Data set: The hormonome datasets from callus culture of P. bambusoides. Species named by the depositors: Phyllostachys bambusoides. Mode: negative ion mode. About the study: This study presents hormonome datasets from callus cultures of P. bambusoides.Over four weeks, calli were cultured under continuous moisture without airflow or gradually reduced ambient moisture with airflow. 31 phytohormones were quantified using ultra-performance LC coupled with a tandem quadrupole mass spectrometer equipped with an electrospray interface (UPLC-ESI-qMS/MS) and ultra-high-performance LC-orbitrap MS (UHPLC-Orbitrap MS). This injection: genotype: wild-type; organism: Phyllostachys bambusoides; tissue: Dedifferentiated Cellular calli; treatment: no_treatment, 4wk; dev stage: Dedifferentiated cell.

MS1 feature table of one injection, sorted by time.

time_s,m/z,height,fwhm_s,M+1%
1094,333.135,8.7e3,15,-
1094,333.156,5.6e3,13,-
1096,331.177,4.8e4,9,-
1098,333.075,3.6e3,4,-
1098,331.117,5.7e3,13,-
1098,333.208,2.1e3,5,-
1100,333.023,1.5e3,3,-
1100,331.131,1.5e3,4,-
1102,331.155,1.3e4,30,-
1103,333.183,1.4e3,3,-
1105,333.229,4.7e3,16,-
1106,331.204,2.0e3,10,-
1106,331.000,1.2e4,90,-
1106,331.131,1.8e3,2,-
1108,331.167,1.9e3,8,-
1110,331.131,1.6e3,2,-
1111,322.070,2.9e3,4,-
1112,322.130,2.6e3,2,-
1113,328.214,1.8e4,2,-
1114,328.140,2.5e3,6,-
1121,328.177,7.9e3,9,-
1122,322.139,1.5e3,3,-
1123,322.130,1.4e3,4,-
1125,328.222,6.6e5,15,-
1128,328.139,8.3e3,8,-
1129,328.117,2.5e3,3,-
1131,328.167,1.3e3,3,-
1142,322.203,9.1e3,6,-
1145,328.149,3.2e3,11,-
1145,328.177,2.6e3,11,-
1147,328.249,3.5e3,8,-
1148,322.130,4.5e3,8,-
1150,322.094,2.0e3,11,-
1158,328.222,4.2e5,9,-
1160,322.175,1.0e4,19,-
1162,322.211,1.8e3,5,-
1164,328.177,3.4e3,7,-
1164,328.168,1.4e3,3,-
1167,328.156,1.5e3,3,-
1169,322.130,8.4e3,9,-
